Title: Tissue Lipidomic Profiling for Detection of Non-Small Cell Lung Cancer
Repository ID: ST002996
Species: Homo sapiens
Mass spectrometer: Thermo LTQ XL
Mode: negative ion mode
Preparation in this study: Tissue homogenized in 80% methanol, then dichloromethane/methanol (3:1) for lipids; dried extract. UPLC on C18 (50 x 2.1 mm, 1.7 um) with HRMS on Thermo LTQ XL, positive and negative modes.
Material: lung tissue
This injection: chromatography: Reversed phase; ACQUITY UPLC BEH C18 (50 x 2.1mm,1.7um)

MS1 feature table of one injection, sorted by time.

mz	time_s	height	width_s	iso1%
1068.6672	344	5.1e5	16	60
810.5640	344	1.3e5	11	-
793.5963	344	1.3e5	7	-
784.5476	344	8.3e4	9	-
186.6276	344	5.1e4	19	-
760.5002	345	1.8e5	15	-
173.9931	345	8.3e4	32	-
792.5171	346	2.2e5	14	-
767.5066	346	1.4e5	9	-
743.5403	346	8.8e4	7	-
187.6333	346	6.7e4	6	-
690.5064	347	3.6e5	15	64
737.5361	347	3.3e5	14	55
186.8926	347	2.2e5	14	-
816.5555	347	2.1e5	13	-
888.5572	347	1.8e5	10	-
750.5993	347	9.6e4	9	-
187.1434	347	8.8e4	18	-
190.0133	347	7.2e4	35	-
897.5473	349	3.6e5	14	68
771.5750	349	1.3e5	13	-
766.5015	351	2.7e5	15	-
570.4647	352	4.8e5	11	49
815.5553	352	4.4e5	26	-
820.5714	352	3.2e5	23	-
732.4976	352	2.4e5	5	-
597.4831	352	2.1e5	10	-
849.5647	353	2.8e5	23	-
894.5458	353	2.1e5	15	-
816.5286	353	1.9e5	15	-
534.4880	353	1.4e5	16	-
115.0021	353	9.5e4	36	-
766.5380	354	5.3e5	22	70
206.6414	354	1.7e5	16	-
255.2322	354	1.1e5	10	-
827.6430	355	2.1e5	5	-
768.5148	355	1.4e5	31	-
734.9114	355	1.1e5	13	-
773.5887	357	4.8e5	18	50
870.5876	357	4.2e5	14	55
760.5569	357	3.8e5	16	-
791.4859	357	2.2e5	13	-
895.5493	357	1.6e5	12	-
818.5301	357	1.3e5	13	-
186.8806	357	7.7e4	10	-
161.9932	357	5.1e4	9	-
826.4773	358	2.8e5	20	56
765.5751	358	1.6e5	13	75
897.6016	358	7.0e4	10	-
747.4452	359	1.1e5	13	-
129.0177	359	9.6e4	9	-
132.8663	359	7.8e4	20	-
774.5790	360	3.0e5	16	-
132.0288	360	1.6e5	17	-
826.4920	360	1.1e5	16	-
877.5788	360	9.2e4	14	-
173.9932	360	8.7e4	21	-
151.0134	360	8.2e4	10	-
101.0228	360	5.1e4	14	-
792.5533	362	2.0e5	13	-
761.5598	362	1.8e5	13	-
165.0396	362	7.8e4	13	-
834.5650	363	5.0e5	7	55
896.6015	363	1.8e5	10	-
821.5717	363	1.6e5	28	-
773.4583	363	1.6e5	9	-
101.0626	363	1.2e5	11	-
193.3846	363	9.6e4	29	-
146.0444	363	8.7e4	34	-
101.1740	363	7.9e4	13	-
144.0440	363	7.7e4	24	-
951.2327	363	7.5e4	10	-
194.1373	363	6.8e4	17	-
169.9982	363	6.2e4	11	-
685.4814	363	6.1e4	10	-
878.5505	363	5.7e4	5	-
303.2319	363	4.9e4	13	-
817.5015	365	1.3e5	15	-
123.0072	365	7.8e4	26	-
164.9927	365	6.4e4	23	-
132.0187	365	5.8e4	10	-
146.0344	365	5.5e4	11	-
131.0333	365	5.3e4	10	-
781.5375	366	1.4e5	7	-
161.0090	366	1.1e5	21	-
173.0806	366	1.0e5	10	-
900.5603	366	9.7e4	11	-
101.0608	366	7.2e4	19	-
716.5224	367	3.1e5	11	57
700.5273	367	2.4e5	17	47
776.4696	367	1.5e5	13	-
726.5073	367	9.2e4	7	-
116.0238	367	9.2e4	24	-
129.0541	367	7.6e4	26	-
242.1753	368	9.2e4	19	-
121.9980	369	8.5e4	12	-
116.0337	369	7.0e4	19	-
1179.7364	370	1.7e5	17	52
207.0498	370	7.1e4	9	-
233.1538	370	7.1e4	18	-
659.5126	374	5.0e5	13	38
200.6412	374	1.7e5	21	-
200.8921	374	8.5e4	22	-
137.0229	374	7.8e4	24	-
860.5786	374	6.8e4	9	-
208.6332	374	5.9e4	8	-
761.5297	376	4.5e5	9	-
699.4967	376	2.2e5	10	-
792.5284	376	2.0e5	15	42
849.5424	376	1.7e5	11	-
765.5478	376	1.6e5	9	-
783.5037	376	1.3e5	11	-
873.5488	377	3.6e5	19	-
725.5111	377	1.1e5	17	-
208.8844	377	5.4e4	10	-
803.4987	378	1.2e5	12	-
872.5995	379	2.4e5	16	53
212.0201	379	1.1e5	32	-
698.5553	379	6.9e4	9	-
158.0808	379	6.2e4	24	-
207.1451	379	6.0e4	14	-
764.5462	380	3.4e5	10	-
882.5205	380	1.0e5	10	-
101.2861	380	5.9e4	5	-
768.5542	381	1.9e5	14	-
689.5564	383	1.8e5	30	-
103.0384	383	8.6e4	22	-
862.5954	384	3.9e5	14	43
221.3889	384	3.1e5	24	-
227.0201	384	8.2e4	11	-
196.9830	384	8.0e4	30	-
141.0191	384	7.6e4	37	-
160.0138	384	5.6e4	22	-
885.4339	386	3.1e5	20	-
886.4778	386	2.1e5	31	-
773.5754	386	1.4e5	15	-
231.9306	388	4.9e5	9	-
185.0091	388	2.5e5	10	-
708.4965	388	2.2e5	14	-
221.6396	388	1.6e5	26	-
885.4091	388	1.6e5	17	-
224.0203	388	1.3e5	10	-
132.0187	388	8.8e4	52	-
187.9405	390	3.7e5	10	-
734.5332	390	2.8e5	22	38
904.6044	390	2.1e5	20	-
555.4808	390	7.1e4	11	-
914.5717	391	1.5e5	17	-
558.4639	391	1.2e5	21	-
183.0298	391	1.1e5	55	-
636.4802	392	1.1e5	7	-
207.9988	392	9.7e4	89	-
186.8804	393	8.6e4	31	-
173.9931	393	7.8e4	12	-
116.0337	393	7.0e4	12	-
688.4904	395	4.6e5	30	38
600.5191	395	1.3e5	18	-
556.4924	395	9.6e4	15	-
242.1752	395	8.6e4	74	-
138.0180	395	6.0e4	8	-
790.5344	396	5.2e5	18	62
216.0119	396	7.9e4	23	-
169.9982	396	7.2e4	44	-
137.0228	397	1.2e5	22	-
129.0177	399	1.1e5	14	-
696.4947	399	8.8e4	33	-
169.0855	399	7.9e4	10	-
106.0030	401	1.3e5	51	-
213.0042	401	9.7e4	30	-
704.5243	401	8.8e4	11	-
747.4463	404	1.7e5	23	-
718.5370	404	7.3e4	15	-
103.0384	404	6.7e4	43	-
142.0494	404	6.6e4	31	-
763.5881	405	3.3e5	13	-
885.4750	405	2.6e5	23	-
737.5527	405	1.3e5	20	-
119.0064	406	9.3e4	63	-
785.5162	406	7.4e4	13	-
177.0039	406	6.8e4	12	-
866.5901	408	2.2e5	18	47
594.5092	408	1.7e5	15	-
552.4980	408	1.0e5	12	-
255.2320	408	6.0e4	33	-
736.5487	409	3.0e5	18	-
825.5479	409	3.0e5	50	-
598.5042	409	3.0e5	15	40
871.5689	409	1.4e5	9	-
212.0202	409	1.3e5	45	-
111.0071	409	4.0e4	9	-
760.5487	410	3.9e5	24	-
210.0045	410	1.1e5	63	-
222.0146	412	9.8e4	33	-
176.9927	412	7.9e4	6	-
1026.1608	414	1.4e5	14	-
216.0119	414	7.6e4	27	-
746.5753	416	1.2e5	8	-
207.0497	416	9.9e4	17	-
157.0493	416	6.3e4	13	-
283.2635	416	5.2e4	17	-
930.6211	417	3.2e5	17	65
215.0198	417	6.4e4	30	-
1027.1586	418	1.1e5	15	-
896.5672	418	9.9e4	25	-
746.5784	419	9.9e4	9	-
871.6528	419	8.2e4	15	-
869.5527	419	8.1e4	37	-
182.0175	419	6.3e4	35	-
201.9882	419	6.1e4	29	-
196.6332	420	4.1e4	8	-
138.0181	421	8.2e4	17	-
116.0336	423	9.2e4	26	-
173.9931	423	8.0e4	17	-
297.2426	423	6.0e4	8	-
762.5622	425	3.9e5	29	-
201.0041	425	1.3e5	31	-
847.5319	425	7.5e4	30	-
192.0218	425	7.1e4	24	-
213.9882	425	5.8e4	22	-
238.8906	425	5.4e4	9	-
135.0184	425	5.2e4	20	-
151.9973	427	8.1e4	28	-
111.0071	429	7.3e4	25	-
185.0806	429	6.1e4	21	-
171.0650	429	5.5e4	21	-
217.0258	429	2.9e4	9	-
864.6087	430	3.7e5	26	57
763.5641	430	2.3e5	23	-
843.5920	430	1.3e5	36	51
884.5687	430	1.0e5	32	-
132.8662	430	9.1e4	28	-
176.9928	430	7.1e4	28	-
186.1122	430	5.7e4	23	-
650.4974	430	5.0e4	5	-
144.0650	430	4.5e4	20	-
159.0297	431	7.9e4	30	-
140.0103	431	6.9e4	33	-
149.9752	431	5.1e4	12	-
158.0807	432	8.7e4	35	-
169.0856	432	8.6e4	47	-
129.0541	432	7.5e4	60	-
119.0234	432	6.6e4	22	-
126.0181	432	4.4e4	15	-
824.5805	433	2.4e5	15	-
790.5895	433	8.5e4	10	-
758.5761	433	7.0e4	17	69
177.0040	433	7.0e4	39	-
367.2633	433	6.1e4	34	-
163.0135	433	4.0e4	21	-
150.0010	433	3.2e4	10	-
185.1168	433	3.2e4	10	-
122.0231	434	8.2e4	43	-
459.3264	434	6.4e4	17	-
188.0089	436	1.0e5	23	-
271.2271	436	8.6e4	39	-
148.9977	437	4.2e5	99	-
196.9829	437	7.0e4	49	-
148.0138	437	6.5e4	27	-
221.0236	437	6.3e4	10	-
152.0085	437	5.7e4	11	-
158.0346	437	4.4e4	12	-
159.0013	437	4.0e4	15	-
187.9406	439	3.4e5	7	-
141.0191	439	8.1e4	43	-
144.0439	439	7.2e4	47	-
793.5017	439	6.1e4	21	-
283.2635	439	5.3e4	9	-
194.0095	439	5.0e4	26	-
117.0179	439	3.4e4	12	-
907.6248	441	1.4e5	32	-
173.9932	441	5.4e4	8	-
171.0186	441	4.6e4	25	-
236.1043	442	5.9e4	28	-
233.1536	442	5.9e4	14	-
131.0333	442	5.7e4	14	-
265.1471	442	5.4e4	12	-
763.5959	443	2.3e5	14	43
722.5670	443	1.3e5	18	-
164.9927	443	9.8e4	34	-
179.0084	443	9.5e4	71	-
722.5986	443	8.5e4	8	-
666.0579	443	7.0e4	25	-
123.9004	443	6.2e4	17	-
906.6197	444	2.6e5	25	-
139.0054	444	1.0e5	22	-
129.0177	444	8.7e4	34	-
570.5082	444	8.1e4	20	-
126.9034	444	7.8e4	18	-
160.0138	444	7.1e4	50	-
269.2114	444	6.9e4	28	-
115.0384	444	5.7e4	19	-
600.5026	446	5.1e5	18	-
224.0203	446	1.3e5	36	-
161.0090	446	1.1e5	63	-
294.1785	446	5.4e4	28	-
626.5355	447	2.4e5	12	39
204.0038	447	7.3e4	37	-
722.4446	448	1.9e5	21	-
673.5005	448	1.1e5	33	-
145.6282	448	9.5e4	12	-
722.4279	448	8.2e4	16	-
180.8801	448	5.3e4	19	-
151.0135	449	1.0e5	16	-
180.6292	449	9.9e4	23	-
748.6005	449	7.9e4	8	-
231.9307	451	2.1e5	8	-
173.0805	451	1.3e5	21	-
116.0238	451	1.3e5	16	-
748.4567	451	1.1e5	13	-
132.0286	451	8.3e4	54	-
121.9979	451	8.1e4	49	-
789.5364	453	4.9e5	47	-
672.4959	453	2.3e5	30	-
847.5493	453	1.6e5	14	52
601.5056	453	1.5e5	17	-
759.5171	454	2.3e5	9	-
303.2322	454	1.3e5	45	-
211.0353	454	9.8e4	12	-
823.5886	455	2.1e5	23	-
194.6412	455	2.1e5	25	-
194.8921	455	1.1e5	21	-
255.2321	455	9.3e4	66	-
187.1329	455	6.0e4	18	-
158.9740	457	1.2e5	30	-
115.9191	457	7.2e4	90	-
846.5462	458	3.3e5	22	-
768.5308	458	2.6e5	19	51
144.0439	458	7.5e4	16	-
822.5861	459	4.8e5	20	-
719.5406	459	3.6e5	24	35
825.5546	459	2.3e5	5	-
715.5747	459	1.5e5	18	-
819.5171	459	8.3e4	12	-
625.5164	459	8.1e4	14	-
608.5246	460	4.7e5	29	55
794.5334	460	3.9e5	12	42
676.5128	461	1.8e5	22	50
871.5695	463	3.4e5	18	74
848.6025	465	3.1e5	24	44
812.6235	465	1.7e5	13	-
812.4785	465	1.6e5	13	-
203.1373	465	9.2e4	15	-
850.5547	466	4.5e5	24	46
744.5542	466	4.3e5	22	56
201.1451	466	1.3e5	20	-
852.5213	466	1.1e5	12	-
213.6491	466	5.8e4	10	-
770.5328	468	3.6e5	21	-
816.5526	468	3.0e5	13	-
701.5119	468	2.4e5	12	72
875.5644	468	1.9e5	22	-
922.5783	468	9.4e4	27	-
758.5320	468	8.4e4	40	-
815.5962	468	8.2e4	8	-
761.9342	468	7.0e4	10	-
201.3960	468	6.2e4	29	-
746.5351	469	4.4e5	6	-
796.5472	469	3.0e5	15	-
860.5356	469	1.2e5	23	-
821.5309	469	1.0e5	27	-
770.5027	469	8.3e4	26	-
728.5228	470	3.3e5	20	60
775.4471	470	1.8e5	13	-
898.6180	470	1.3e5	12	-
1142.2251	470	1.0e5	16	-
101.5087	470	9.1e4	22	-
242.1752	470	7.9e4	12	-
707.5208	470	7.5e4	8	-
101.5105	471	1.0e5	18	-
101.6218	471	6.8e4	22	-
101.6204	471	6.6e4	20	-
801.6106	472	4.1e5	28	48
774.9428	473	2.0e5	23	49
916.5895	473	1.9e5	20	-
876.5696	473	1.2e5	11	-
761.5819	473	7.1e4	29	-
146.0444	473	5.6e4	9	-
158.0344	473	5.0e4	36	-
728.5576	475	1.1e5	20	-
906.6211	478	1.2e5	29	74
103.0384	478	7.8e4	34	-
571.4959	478	6.7e4	10	-
152.0337	478	3.8e4	12	-
159.0297	479	8.2e4	45	-
1155.2313	479	7.7e4	16	-
145.0491	479	5.9e4	44	-
749.4291	479	5.3e4	10	-
115.0020	480	1.0e5	46	-
147.0014	480	1.0e5	25	-
826.5969	480	8.8e4	27	-
698.9093	480	6.2e4	25	-
649.5126	481	3.5e5	19	-
794.5671	481	2.1e5	17	-
928.5909	481	2.1e5	21	59
729.5614	481	6.1e4	8	-
761.5734	481	5.2e4	13	-
209.6412	481	4.9e4	19	-
187.9404	482	1.4e5	10	-
879.5929	482	1.0e5	35	-
815.5970	482	8.1e4	29	-
